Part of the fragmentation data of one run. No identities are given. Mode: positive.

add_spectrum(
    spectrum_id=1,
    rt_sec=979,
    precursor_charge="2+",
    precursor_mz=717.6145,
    data=[(384.325, 100), (105.070, 93), (385.330, 44), (401.352, 42), (359.314, 32), (358.311, 31), (387.345, 29), (372.325, 29), (386.341, 28), (417.345, 25), (131.086, 21), (122.096, 20), (117.070, 20), (399.336, 18), (402.356, 16), (382.309, 14), (663.576, 12), (400.321, 12)]
)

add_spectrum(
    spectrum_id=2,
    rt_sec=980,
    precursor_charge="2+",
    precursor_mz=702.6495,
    data=[(384.326, 100), (358.310, 92), (385.328, 71), (105.070, 61), (401.352, 45), (402.355, 36), (131.085, 24), (375.336, 20), (117.070, 18), (355.299, 15), (666.597, 12), (356.303, 10), (145.101, 10), (122.096, 9), (639.584, 7), (106.073, 5), (173.133, 4), (118.073, 4)]
)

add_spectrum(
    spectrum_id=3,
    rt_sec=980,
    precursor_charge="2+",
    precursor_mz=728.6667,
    data=[(384.326, 100), (401.352, 44), (105.070, 18), (131.086, 16), (355.299, 13), (117.070, 11), (665.596, 8), (145.101, 6), (367.299, 5), (187.148, 3), (201.164, 3), (143.086, 3), (159.117, 2), (81.070, 2)]
)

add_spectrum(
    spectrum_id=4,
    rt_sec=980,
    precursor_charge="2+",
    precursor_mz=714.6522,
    data=[(384.326, 100), (386.341, 62), (401.353, 51), (105.070, 43), (131.086, 22), (58.065, 18), (355.299, 17), (358.309, 16), (367.296, 14), (117.070, 12), (665.592, 11), (384.282, 10), (415.373, 10), (409.542, 10), (392.256, 10), (212.962, 9), (145.100, 9), (250.660, 9)]
)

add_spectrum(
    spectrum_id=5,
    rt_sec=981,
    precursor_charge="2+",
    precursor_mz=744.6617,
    data=[(384.325, 100), (386.341, 78), (105.070, 56), (401.353, 43), (403.367, 20), (131.086, 20), (399.334, 15), (355.299, 13), (663.581, 12), (382.310, 11), (417.344, 11), (117.070, 11), (122.097, 9), (60.081, 8), (59.049, 7), (59.061, 7), (400.319, 7), (697.955, 6)]
)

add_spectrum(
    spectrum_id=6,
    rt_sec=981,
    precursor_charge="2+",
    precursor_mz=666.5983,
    data=[(100.112, 100), (648.647, 79), (384.402, 74), (382.386, 67), (381.383, 54), (383.398, 51), (117.139, 23), (365.361, 22), (367.373, 18), (101.116, 17), (364.357, 11), (366.373, 10), (385.328, 9), (105.070, 6), (384.326, 6), (131.086, 6), (83.086, 6), (239.310, 4)]
)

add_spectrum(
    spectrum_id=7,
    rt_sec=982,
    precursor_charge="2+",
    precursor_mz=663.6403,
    data=[(381.384, 100), (100.112, 46), (645.629, 27), (364.357, 24), (117.138, 12), (83.086, 3), (495.264, 3), (439.206, 3), (174.716, 2)]
)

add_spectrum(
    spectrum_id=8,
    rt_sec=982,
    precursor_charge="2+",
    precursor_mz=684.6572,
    data=[(385.329, 100), (384.326, 71), (105.070, 41), (402.356, 32), (131.085, 26), (117.070, 24), (401.352, 21), (648.639, 19), (382.386, 16), (383.390, 15), (356.301, 12), (100.112, 12), (355.301, 11), (132.089, 9), (145.101, 8), (106.073, 8), (384.391, 7), (381.382, 5)]
)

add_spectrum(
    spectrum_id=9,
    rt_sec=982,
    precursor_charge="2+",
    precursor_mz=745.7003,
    data=[(384.326, 100), (401.351, 45), (105.070, 43), (385.328, 38), (131.085, 24), (386.339, 24), (387.345, 22), (665.597, 19), (402.352, 16), (117.070, 16), (400.324, 14), (72.081, 13), (355.301, 12), (122.096, 12), (664.582, 11), (404.371, 11), (399.333, 10), (145.102, 10)]
)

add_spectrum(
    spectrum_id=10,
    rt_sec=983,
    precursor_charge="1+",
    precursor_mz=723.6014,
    data=[(723.600, 100), (161.916, 1), (634.168, 1), (221.788, 1), (108.095, 1), (50.998, 1)]
)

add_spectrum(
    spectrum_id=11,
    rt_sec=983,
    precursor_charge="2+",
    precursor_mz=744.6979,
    data=[(384.326, 100), (386.341, 92), (105.070, 65), (401.352, 59), (382.309, 23), (403.366, 21), (131.086, 18), (399.336, 16), (117.070, 16), (355.299, 15), (60.081, 13), (417.345, 12), (400.314, 8), (663.584, 8), (400.362, 7), (242.259, 7), (122.097, 6), (635.420, 6)]
)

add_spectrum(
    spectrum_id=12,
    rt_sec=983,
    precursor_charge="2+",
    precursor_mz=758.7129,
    data=[(74.096, 100), (384.325, 64), (414.375, 56), (401.352, 32), (340.382, 15), (431.399, 15), (131.085, 15), (105.070, 14), (557.561, 14), (215.306, 14), (83.497, 12), (81.031, 12), (70.644, 12), (91.998, 12), (88.924, 12), (76.757, 11), (55.457, 11), (63.509, 10)]
)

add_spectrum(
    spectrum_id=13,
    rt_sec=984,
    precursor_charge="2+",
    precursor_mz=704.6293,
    data=[(184.073, 100), (359.314, 56), (385.329, 53), (386.333, 49), (105.070, 36), (360.317, 36), (358.310, 31), (402.356, 26), (704.635, 25), (403.359, 21), (384.327, 19), (131.085, 16), (106.073, 16), (387.334, 13), (401.352, 11), (376.339, 10), (117.070, 10), (356.302, 9)]
)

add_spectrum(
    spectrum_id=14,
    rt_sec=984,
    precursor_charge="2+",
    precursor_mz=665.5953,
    data=[(100.112, 100), (381.384, 93), (383.399, 91), (647.644, 56), (366.373, 25), (117.139, 22), (364.357, 20), (384.326, 15), (105.070, 6), (131.085, 6), (83.086, 6), (382.387, 6), (117.070, 5), (355.300, 3), (145.101, 3), (55.054, 2), (81.070, 2), (95.085, 2)]
)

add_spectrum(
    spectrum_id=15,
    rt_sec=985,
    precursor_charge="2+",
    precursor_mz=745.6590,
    data=[(384.326, 100), (401.354, 54), (105.070, 44), (385.329, 34), (387.344, 25), (386.341, 17), (402.353, 14), (122.097, 14), (131.085, 13), (355.300, 12), (400.323, 12), (117.070, 12), (665.595, 11), (72.081, 10), (403.368, 8), (505.156, 8), (459.755, 8), (399.338, 8)]
)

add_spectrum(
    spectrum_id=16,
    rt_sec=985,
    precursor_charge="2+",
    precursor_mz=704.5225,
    data=[(184.073, 100), (359.313, 48), (105.070, 45), (385.329, 44), (386.332, 42), (360.317, 28), (403.360, 24), (358.310, 24), (384.325, 18), (402.356, 18), (106.073, 16), (376.340, 15), (387.333, 12), (117.070, 11), (131.085, 11), (401.353, 9), (641.587, 9), (377.342, 8)]
)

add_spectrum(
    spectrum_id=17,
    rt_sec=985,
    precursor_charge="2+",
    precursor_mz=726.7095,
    data=[(381.384, 100), (645.629, 62), (100.112, 31), (364.358, 27), (117.138, 6), (384.327, 5), (255.137, 4), (598.334, 4), (229.358, 4), (399.328, 4), (436.915, 3), (178.772, 3), (100.580, 3), (59.906, 3), (67.551, 3), (64.484, 3)]
)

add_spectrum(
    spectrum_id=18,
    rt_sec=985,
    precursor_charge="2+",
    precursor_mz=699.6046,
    data=[(384.326, 100), (105.070, 72), (401.355, 43), (382.311, 42), (417.345, 27), (399.336, 25), (400.316, 22), (131.086, 17), (355.826, 16), (122.096, 16), (355.300, 13), (505.047, 12), (663.588, 11), (121.239, 10), (484.967, 10), (117.071, 10), (422.112, 9), (68.396, 9)]
)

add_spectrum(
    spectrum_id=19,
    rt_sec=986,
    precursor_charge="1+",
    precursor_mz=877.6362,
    data=[(877.635, 100), (195.036, 83), (116.968, 56), (697.876, 24), (255.798, 22), (270.901, 20), (355.993, 19)]
)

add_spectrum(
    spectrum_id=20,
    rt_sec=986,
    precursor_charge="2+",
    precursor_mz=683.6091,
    data=[(384.326, 100), (401.352, 34), (382.386, 32), (647.636, 31), (105.070, 31), (131.086, 26), (100.112, 22), (383.390, 20), (117.070, 20), (381.383, 17), (355.300, 16), (145.101, 10), (101.115, 8), (365.361, 7), (367.298, 5), (366.364, 5), (143.085, 5), (173.132, 4)]
)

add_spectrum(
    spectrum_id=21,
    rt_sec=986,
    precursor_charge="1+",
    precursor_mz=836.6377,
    data=[(184.073, 100), (86.096, 6), (125.000, 2)]
)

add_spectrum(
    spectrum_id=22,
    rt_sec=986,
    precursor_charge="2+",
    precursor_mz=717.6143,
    data=[(384.326, 100), (105.070, 90), (401.352, 44), (385.329, 38), (387.345, 36), (372.326, 35), (386.339, 24), (417.347, 21), (382.310, 21), (184.073, 21), (131.086, 21), (122.096, 19), (359.312, 19), (402.356, 18), (399.337, 17), (355.298, 17), (117.070, 16), (400.320, 15)]
)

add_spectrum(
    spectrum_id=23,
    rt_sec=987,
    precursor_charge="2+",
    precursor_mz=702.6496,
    data=[(384.326, 100), (358.310, 80), (385.329, 78), (105.070, 59), (401.352, 44), (402.356, 38), (131.085, 23), (117.070, 20), (375.336, 18), (355.300, 17), (145.101, 12), (666.600, 11), (356.302, 11), (122.096, 9), (639.579, 6), (173.132, 5), (132.089, 5), (159.117, 4)]
)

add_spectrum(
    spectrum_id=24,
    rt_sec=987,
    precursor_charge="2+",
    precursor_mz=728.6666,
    data=[(384.326, 100), (401.352, 47), (105.070, 23), (131.085, 18), (355.299, 16), (117.070, 14), (145.101, 7), (665.600, 6), (367.300, 6), (143.085, 3), (122.096, 3), (173.132, 3), (159.117, 3), (215.180, 2), (69.070, 2)]
)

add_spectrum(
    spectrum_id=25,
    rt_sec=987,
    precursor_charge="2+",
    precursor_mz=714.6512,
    data=[(384.326, 100), (105.070, 35), (401.352, 30), (386.342, 21), (131.085, 16), (117.070, 11), (355.301, 10), (58.065, 8), (122.097, 8), (484.392, 6), (108.174, 5), (303.804, 4), (102.300, 4), (58.863, 4), (71.673, 4), (73.342, 4), (62.950, 4), (67.084, 4)]
)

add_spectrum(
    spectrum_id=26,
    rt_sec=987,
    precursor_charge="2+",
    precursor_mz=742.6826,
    data=[(384.326, 100), (401.352, 52), (105.070, 30), (60.081, 22), (386.342, 16), (355.302, 13), (117.070, 13), (472.482, 11), (58.065, 11), (131.086, 10), (115.181, 10), (176.061, 9), (359.102, 9), (164.078, 8), (68.154, 8), (91.998, 7), (60.963, 7), (53.927, 7)]
)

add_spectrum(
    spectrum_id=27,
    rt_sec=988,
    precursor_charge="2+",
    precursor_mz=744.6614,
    data=[(384.325, 100), (386.341, 86), (105.070, 60), (401.352, 44), (403.367, 25), (382.309, 19), (399.336, 18), (131.085, 18), (117.070, 15), (355.299, 15), (60.081, 13), (122.096, 10), (663.576, 10), (59.060, 8), (681.601, 8), (667.611, 7), (417.343, 6), (454.700, 5)]
)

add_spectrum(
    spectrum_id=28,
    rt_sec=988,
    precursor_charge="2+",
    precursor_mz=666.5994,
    data=[(100.112, 100), (648.646, 77), (384.402, 66), (382.387, 62), (383.399, 49), (381.384, 42), (117.139, 15), (367.373, 14), (365.359, 13), (364.357, 12), (366.371, 12), (101.115, 10), (385.328, 9), (105.070, 7), (384.325, 6), (131.085, 5), (118.142, 5), (83.086, 5)]
)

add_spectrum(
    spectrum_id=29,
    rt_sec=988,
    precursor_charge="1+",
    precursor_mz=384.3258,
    data=[(103.075, 100), (59.049, 98), (73.028, 85), (117.091, 61), (134.150, 54), (291.225, 53), (121.950, 52), (284.752, 49), (276.149, 49), (85.080, 46), (184.828, 44), (53.930, 39)]
)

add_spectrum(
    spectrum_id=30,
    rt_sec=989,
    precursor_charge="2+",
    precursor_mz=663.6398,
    data=[(381.383, 100), (100.112, 51), (645.628, 34), (364.356, 24), (117.139, 9), (83.086, 3), (91.998, 2)]
)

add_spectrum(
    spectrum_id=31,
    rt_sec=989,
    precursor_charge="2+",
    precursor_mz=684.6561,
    data=[(385.329, 100), (384.326, 61), (105.070, 35), (402.356, 31), (131.085, 24), (117.070, 19), (401.352, 17), (383.391, 15), (145.101, 14), (648.636, 14), (356.302, 12), (382.388, 11), (100.112, 10), (355.298, 9), (132.089, 8), (106.073, 8), (384.392, 6), (101.116, 6)]
)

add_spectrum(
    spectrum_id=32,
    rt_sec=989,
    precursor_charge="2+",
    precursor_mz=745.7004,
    data=[(384.326, 100), (105.070, 46), (401.355, 45), (385.330, 34), (386.341, 32), (387.344, 25), (131.085, 23), (355.299, 19), (665.590, 17), (402.355, 16), (117.070, 14), (664.584, 10), (122.096, 10), (400.325, 9), (399.342, 7), (697.271, 7), (404.370, 7), (111.011, 7)]
)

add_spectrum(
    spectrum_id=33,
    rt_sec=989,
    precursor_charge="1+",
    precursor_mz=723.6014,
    data=[(723.600, 100), (91.998, 3), (220.794, 1), (192.978, 1), (86.968, 1)]
)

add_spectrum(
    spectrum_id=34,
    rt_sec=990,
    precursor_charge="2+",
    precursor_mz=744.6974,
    data=[(384.326, 100), (386.341, 91), (105.070, 58), (401.352, 55), (403.367, 21), (355.300, 15), (60.081, 13), (382.309, 13), (131.085, 12), (399.336, 12), (417.344, 11), (117.069, 10), (667.614, 10), (367.300, 10), (91.997, 8), (122.096, 8), (681.587, 7), (187.148, 7)]
)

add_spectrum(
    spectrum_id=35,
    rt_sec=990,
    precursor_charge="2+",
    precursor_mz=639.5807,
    data=[(358.311, 100), (105.070, 97), (100.112, 69), (621.614, 58), (382.386, 57), (356.371, 54), (384.325, 50), (357.373, 29), (383.388, 28), (366.361, 20), (381.385, 18), (117.138, 17), (333.966, 14), (121.045, 13), (64.836, 13), (248.026, 13), (95.213, 12), (215.405, 12)]
)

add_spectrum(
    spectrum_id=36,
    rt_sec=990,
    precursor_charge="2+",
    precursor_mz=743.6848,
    data=[(384.325, 100), (385.328, 88), (105.070, 71), (59.060, 71), (401.353, 55), (402.353, 44), (693.101, 38), (60.081, 37), (483.148, 35), (442.064, 33), (53.734, 30), (69.735, 29), (125.980, 29), (168.860, 28), (59.338, 27), (83.628, 26), (68.097, 26)]
)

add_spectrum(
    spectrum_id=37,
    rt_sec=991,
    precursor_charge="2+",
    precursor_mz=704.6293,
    data=[(184.073, 100), (385.329, 90), (386.332, 80), (359.313, 79), (105.070, 69), (360.316, 52), (403.358, 38), (402.356, 36), (704.634, 35), (384.326, 35), (358.310, 33), (106.073, 31), (131.085, 19), (117.070, 18), (376.340, 18), (387.335, 17), (377.344, 14), (404.359, 13)]
)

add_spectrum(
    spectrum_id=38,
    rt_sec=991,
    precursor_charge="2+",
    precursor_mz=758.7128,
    data=[(74.096, 100), (414.373, 51), (384.326, 39), (401.352, 24), (105.070, 23), (386.342, 14), (431.400, 10), (422.809, 9), (88.974, 8), (273.243, 8), (103.194, 7), (91.044, 7), (56.148, 7), (57.439, 6)]
)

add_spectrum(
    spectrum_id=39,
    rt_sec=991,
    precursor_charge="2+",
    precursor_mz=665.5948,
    data=[(383.399, 100), (381.383, 99), (100.112, 95), (647.644, 66), (364.356, 24), (366.372, 22), (117.138, 20), (384.326, 11), (105.070, 6), (382.387, 6), (83.086, 4), (117.070, 4), (95.085, 3), (131.085, 2), (355.297, 2), (55.055, 2)]
)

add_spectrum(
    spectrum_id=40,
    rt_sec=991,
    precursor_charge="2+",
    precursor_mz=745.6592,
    data=[(384.326, 100), (401.353, 63), (105.070, 45), (385.330, 42), (387.345, 37), (386.342, 24), (665.592, 21), (355.299, 16), (402.355, 15), (117.070, 15), (131.085, 14), (72.081, 12), (91.992, 11), (60.081, 9), (122.096, 9), (356.302, 9), (403.367, 8), (383.314, 8)]
)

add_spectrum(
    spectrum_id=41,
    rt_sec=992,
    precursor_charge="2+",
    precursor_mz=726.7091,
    data=[(381.383, 100), (645.628, 71), (100.112, 42), (364.358, 25), (117.139, 8), (384.324, 6), (751.340, 5), (383.401, 5), (214.993, 4), (534.900, 4), (128.652, 4), (547.339, 4), (53.310, 4), (76.975, 4), (117.313, 3), (55.328, 3), (53.726, 3), (50.768, 3)]
)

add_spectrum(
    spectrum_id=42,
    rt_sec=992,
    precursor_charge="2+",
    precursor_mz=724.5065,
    data=[(149.096, 100), (511.260, 83), (455.199, 78), (567.320, 67), (623.385, 61), (57.070, 27), (100.112, 22), (363.172, 19), (697.572, 18), (705.275, 18), (647.635, 17), (269.032, 17), (495.667, 17), (739.854, 16), (459.403, 16), (698.131, 16), (218.980, 16), (648.768, 15)]
)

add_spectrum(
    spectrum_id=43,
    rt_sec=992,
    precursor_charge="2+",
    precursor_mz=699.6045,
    data=[(384.326, 100), (105.070, 93), (382.310, 59), (399.336, 37), (401.352, 36), (131.085, 23), (417.345, 21), (117.070, 18), (460.212, 12), (355.298, 12), (697.713, 12), (155.612, 12), (201.477, 12), (88.721, 10), (55.040, 10), (87.445, 10), (50.689, 8)]
)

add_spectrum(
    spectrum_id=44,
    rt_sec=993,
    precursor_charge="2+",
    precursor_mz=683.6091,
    data=[(384.326, 100), (647.635, 41), (382.387, 36), (401.353, 29), (383.390, 27), (105.070, 26), (100.112, 25), (131.085, 19), (381.384, 17), (117.070, 16), (355.299, 13), (145.101, 9), (365.361, 9), (366.364, 7), (101.115, 7), (117.139, 5), (367.298, 5), (364.357, 5)]
)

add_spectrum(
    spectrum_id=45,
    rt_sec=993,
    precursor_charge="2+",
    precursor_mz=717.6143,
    data=[(105.070, 100), (384.326, 94), (385.329, 46), (387.344, 45), (184.073, 44), (386.342, 37), (401.355, 35), (131.086, 26), (402.355, 22), (372.325, 22), (417.348, 22), (122.096, 21), (382.309, 20), (359.312, 18), (117.070, 18), (358.309, 18), (355.301, 15), (399.337, 14)]
)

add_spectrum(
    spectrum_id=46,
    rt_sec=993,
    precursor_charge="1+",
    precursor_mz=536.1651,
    data=[(299.061, 100), (167.055, 32), (415.035, 15), (344.976, 14), (91.057, 13), (281.051, 11), (359.027, 11), (149.045, 10), (73.047, 9), (225.042, 6), (483.077, 5), (299.113, 4), (173.869, 4)]
)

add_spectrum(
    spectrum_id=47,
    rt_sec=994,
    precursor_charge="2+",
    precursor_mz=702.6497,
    data=[(384.326, 100), (385.329, 89), (358.310, 70), (105.070, 60), (401.352, 49), (402.356, 41), (131.085, 23), (117.070, 20), (375.336, 17), (355.300, 15), (145.101, 13), (356.302, 12), (666.599, 11), (122.096, 10), (639.578, 7), (106.073, 6), (132.089, 6), (368.301, 6)]
)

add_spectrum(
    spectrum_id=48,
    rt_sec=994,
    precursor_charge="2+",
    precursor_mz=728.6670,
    data=[(384.326, 100), (401.352, 40), (105.070, 20), (131.085, 16), (355.298, 13), (117.070, 12), (665.596, 8), (145.102, 6), (367.300, 5), (122.096, 3), (201.163, 3), (143.086, 3), (159.117, 3), (187.148, 3), (386.342, 3), (173.132, 3)]
)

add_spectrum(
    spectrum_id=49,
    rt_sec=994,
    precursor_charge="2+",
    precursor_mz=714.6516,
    data=[(384.326, 100), (386.341, 50), (105.070, 48), (401.352, 35), (131.086, 20), (355.295, 17), (145.101, 16), (117.070, 14), (403.364, 10), (358.310, 9), (414.372, 9), (58.065, 8), (367.299, 8), (86.396, 8), (121.071, 7), (77.514, 7), (106.114, 7), (83.730, 7)]
)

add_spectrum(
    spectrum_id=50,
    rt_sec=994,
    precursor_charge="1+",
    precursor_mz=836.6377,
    data=[(184.073, 100), (86.096, 6), (272.315, 4), (209.034, 3), (130.029, 3), (76.090, 3), (66.002, 3)]
)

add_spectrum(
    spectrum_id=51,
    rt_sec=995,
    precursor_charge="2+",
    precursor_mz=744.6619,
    data=[(384.326, 100), (386.341, 98), (105.070, 55), (401.353, 46), (403.369, 22), (131.085, 16), (122.096, 16), (355.299, 15), (399.335, 13), (663.581, 12), (117.070, 11), (60.081, 11), (382.311, 11), (417.347, 10), (667.609, 9), (681.589, 9), (120.081, 7), (400.319, 6)]
)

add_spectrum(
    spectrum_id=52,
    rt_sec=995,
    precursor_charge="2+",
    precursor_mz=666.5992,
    data=[(100.112, 100), (648.647, 74), (382.386, 68), (384.403, 61), (383.399, 50), (381.383, 48), (117.139, 24), (101.115, 18), (367.376, 15), (365.359, 15), (366.372, 13), (364.356, 9), (385.330, 8), (105.070, 5), (384.324, 5), (83.085, 4), (131.085, 4), (118.142, 3)]
)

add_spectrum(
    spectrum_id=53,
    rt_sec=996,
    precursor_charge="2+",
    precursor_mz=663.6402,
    data=[(381.383, 100), (100.112, 51), (645.629, 35), (364.357, 25), (117.138, 12), (495.268, 3), (83.085, 3), (55.055, 2)]
)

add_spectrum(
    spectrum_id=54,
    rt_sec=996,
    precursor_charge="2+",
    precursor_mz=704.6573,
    data=[(385.329, 100), (386.332, 73), (359.313, 72), (184.073, 61), (105.070, 60), (360.316, 49), (402.355, 40), (403.360, 36), (358.310, 35), (106.073, 25), (384.324, 25), (387.335, 22), (131.085, 18), (376.339, 17), (377.343, 17), (117.070, 16), (641.587, 13), (401.352, 12)]
)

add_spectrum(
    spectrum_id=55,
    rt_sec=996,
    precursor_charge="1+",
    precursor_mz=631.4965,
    data=[(474.313, 100), (530.375, 48), (418.250, 24), (586.440, 20), (362.188, 5), (530.298, 3), (342.220, 3)]
)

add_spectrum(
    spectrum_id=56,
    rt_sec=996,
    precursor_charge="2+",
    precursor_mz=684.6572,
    data=[(385.329, 100), (384.326, 76), (105.070, 47), (402.356, 31), (131.085, 29), (117.070, 26), (648.639, 25), (401.354, 21), (383.393, 19), (100.112, 19), (356.302, 16), (382.386, 15), (355.297, 14), (145.101, 11), (384.391, 10), (381.383, 10), (106.073, 9), (132.089, 9)]
)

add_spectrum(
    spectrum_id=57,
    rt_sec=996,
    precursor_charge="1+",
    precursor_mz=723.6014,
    data=[(723.600, 100), (59.049, 2), (619.509, 2), (517.919, 2), (121.833, 2), (136.977, 2), (244.073, 2), (197.912, 1), (154.116, 1), (53.954, 1), (56.974, 1)]
)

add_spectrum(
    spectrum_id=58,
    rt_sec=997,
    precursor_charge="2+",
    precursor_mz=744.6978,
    data=[(386.341, 100), (384.325, 90), (105.070, 64), (401.354, 50), (403.370, 30), (131.086, 21), (355.299, 14), (60.081, 13), (382.309, 13), (399.339, 12), (117.070, 12), (417.347, 12), (667.610, 10), (122.096, 10), (663.586, 9), (59.060, 8), (145.101, 7), (479.625, 5)]
)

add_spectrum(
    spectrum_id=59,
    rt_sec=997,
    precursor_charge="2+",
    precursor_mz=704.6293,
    data=[(385.329, 100), (386.332, 92), (359.314, 88), (184.073, 75), (105.070, 67), (360.317, 55), (358.310, 45), (384.326, 45), (402.355, 42), (403.357, 36), (704.633, 34), (106.073, 28), (387.334, 24), (131.086, 23), (376.340, 22), (356.303, 20), (132.088, 18), (357.303, 14)]
)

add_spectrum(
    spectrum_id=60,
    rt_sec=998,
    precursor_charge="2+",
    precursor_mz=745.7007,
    data=[(384.325, 100), (401.353, 64), (105.070, 49), (387.346, 43), (385.330, 39), (386.342, 29), (355.297, 18), (131.086, 15), (402.355, 14), (404.372, 13), (117.070, 11), (665.601, 11), (356.304, 8), (122.097, 8), (382.312, 7), (400.328, 7), (127.566, 7), (60.081, 7)]
)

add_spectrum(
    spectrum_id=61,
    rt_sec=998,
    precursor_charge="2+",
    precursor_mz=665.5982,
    data=[(381.384, 100), (100.112, 99), (383.399, 97), (647.644, 73), (366.373, 22), (117.138, 21), (364.356, 20), (384.324, 7), (83.085, 6), (105.070, 4), (382.386, 3), (117.070, 2), (95.086, 2)]
)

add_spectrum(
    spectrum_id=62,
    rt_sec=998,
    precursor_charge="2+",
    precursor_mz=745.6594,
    data=[(384.326, 100), (401.354, 59), (385.330, 52), (387.344, 45), (105.070, 41), (386.340, 33), (402.354, 20), (665.591, 20), (355.298, 15), (117.070, 15), (60.081, 13), (131.085, 13), (404.369, 12), (106.073, 11), (122.096, 8), (146.104, 7), (421.783, 7), (89.107, 7)]
)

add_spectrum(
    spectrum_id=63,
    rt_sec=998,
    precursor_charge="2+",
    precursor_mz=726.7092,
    data=[(381.384, 100), (645.628, 70), (100.112, 43), (364.358, 18), (117.138, 8), (646.636, 7), (381.335, 6), (398.092, 4), (421.026, 3), (98.972, 3), (218.478, 3), (131.029, 3), (77.489, 3), (78.237, 3), (62.594, 2)]
)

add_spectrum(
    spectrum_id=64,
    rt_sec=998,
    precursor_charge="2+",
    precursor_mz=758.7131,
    data=[(74.096, 100), (414.371, 40), (384.325, 37), (105.070, 30), (386.340, 13), (739.971, 13), (431.396, 11), (131.085, 10), (401.353, 10), (748.946, 10), (253.861, 9), (219.095, 8), (112.914, 8), (310.044, 7), (58.425, 7), (53.163, 6), (57.780, 6), (53.161, 5)]
)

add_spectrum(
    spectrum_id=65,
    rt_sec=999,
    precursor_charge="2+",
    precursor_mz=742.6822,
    data=[(384.326, 100), (401.351, 39), (386.341, 35), (105.070, 22), (117.070, 16), (58.065, 15), (243.656, 14), (155.265, 12), (103.139, 11), (255.741, 11), (101.372, 10), (104.870, 9), (75.306, 9), (84.440, 8)]
)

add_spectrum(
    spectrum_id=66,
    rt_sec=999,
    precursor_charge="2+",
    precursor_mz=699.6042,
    data=[(384.326, 100), (105.070, 63), (401.352, 39), (382.310, 32), (417.345, 23), (399.338, 20), (400.319, 19), (355.296, 18), (131.085, 17), (117.070, 17), (145.102, 12), (119.919, 11), (313.723, 10), (102.939, 9), (302.377, 9), (238.415, 9), (300.053, 9), (157.101, 9)]
)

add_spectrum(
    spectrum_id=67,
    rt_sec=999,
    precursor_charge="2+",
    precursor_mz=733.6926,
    data=[(385.329, 100), (384.326, 80), (402.356, 56), (105.070, 46), (401.350, 45), (387.343, 33), (388.346, 32), (386.336, 27), (131.086, 24), (666.600, 20), (389.351, 17), (106.073, 16), (117.070, 16), (355.298, 13), (356.301, 13), (132.088, 11), (404.366, 10), (145.101, 10)]
)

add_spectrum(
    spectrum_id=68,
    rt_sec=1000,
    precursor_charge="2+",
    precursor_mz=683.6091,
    data=[(384.326, 100), (647.633, 56), (382.387, 52), (383.390, 35), (100.112, 35), (401.352, 35), (105.070, 29), (381.384, 22), (131.085, 20), (117.070, 17), (365.360, 13), (355.298, 12), (101.116, 9), (145.101, 8), (366.361, 8), (117.139, 7), (364.356, 5), (367.297, 5)]
)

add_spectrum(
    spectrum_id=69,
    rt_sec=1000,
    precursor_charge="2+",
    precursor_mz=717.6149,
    data=[(105.070, 100), (384.325, 79), (385.330, 53), (372.326, 42), (373.328, 40), (401.353, 39), (387.344, 37), (386.340, 30), (131.085, 27), (402.355, 26), (122.096, 18), (359.313, 17), (117.070, 15), (417.347, 15), (106.073, 15), (355.298, 13), (399.337, 12), (358.310, 12)]
)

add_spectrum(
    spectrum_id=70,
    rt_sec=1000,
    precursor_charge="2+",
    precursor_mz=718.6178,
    data=[(105.070, 100), (385.330, 70), (384.326, 44), (184.073, 35), (373.329, 35), (386.334, 33), (402.356, 31), (106.073, 26), (387.343, 23), (356.299, 21), (401.353, 20), (122.096, 18), (117.070, 17), (131.086, 17), (372.325, 16), (582.261, 14), (374.331, 13), (319.404, 13)]
)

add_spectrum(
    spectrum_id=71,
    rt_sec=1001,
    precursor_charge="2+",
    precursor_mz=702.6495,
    data=[(384.325, 100), (385.329, 93), (358.310, 72), (105.070, 55), (401.352, 48), (402.356, 42), (131.085, 29), (117.070, 21), (375.338, 18), (355.300, 15), (356.302, 14), (666.598, 11), (145.101, 10), (122.096, 10), (132.089, 7), (639.579, 7), (367.299, 6), (106.073, 6)]
)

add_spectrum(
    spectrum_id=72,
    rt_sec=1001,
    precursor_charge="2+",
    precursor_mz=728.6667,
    data=[(384.326, 100), (401.352, 43), (105.070, 22), (131.085, 16), (355.299, 14), (117.070, 12), (665.592, 8), (145.101, 6), (386.338, 4), (367.298, 4), (122.096, 4), (201.164, 3), (187.148, 3), (143.085, 3), (173.131, 2), (157.101, 2)]
)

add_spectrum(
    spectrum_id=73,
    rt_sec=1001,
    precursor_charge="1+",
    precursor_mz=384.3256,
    data=[(59.049, 100), (384.328, 74), (73.028, 72), (103.076, 65), (205.030, 53), (272.256, 50), (276.817, 49), (336.889, 47), (296.686, 46), (212.095, 41), (62.008, 35)]
)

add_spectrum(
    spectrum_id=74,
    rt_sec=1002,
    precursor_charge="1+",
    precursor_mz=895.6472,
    data=[(195.036, 100), (116.968, 47), (401.350, 7), (384.324, 6), (108.883, 5), (595.526, 5), (251.147, 5), (215.250, 4)]
)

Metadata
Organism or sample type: Homo sapiens
Acquired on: Thermo Q Exactive Orbitrap
Time: 24 hours
Method: reversed phase C30, positive mode
Material: lung cancer cells
Treatment: 13C3 serine tracer
Genotype: wild type
Strain: A549
Dataset: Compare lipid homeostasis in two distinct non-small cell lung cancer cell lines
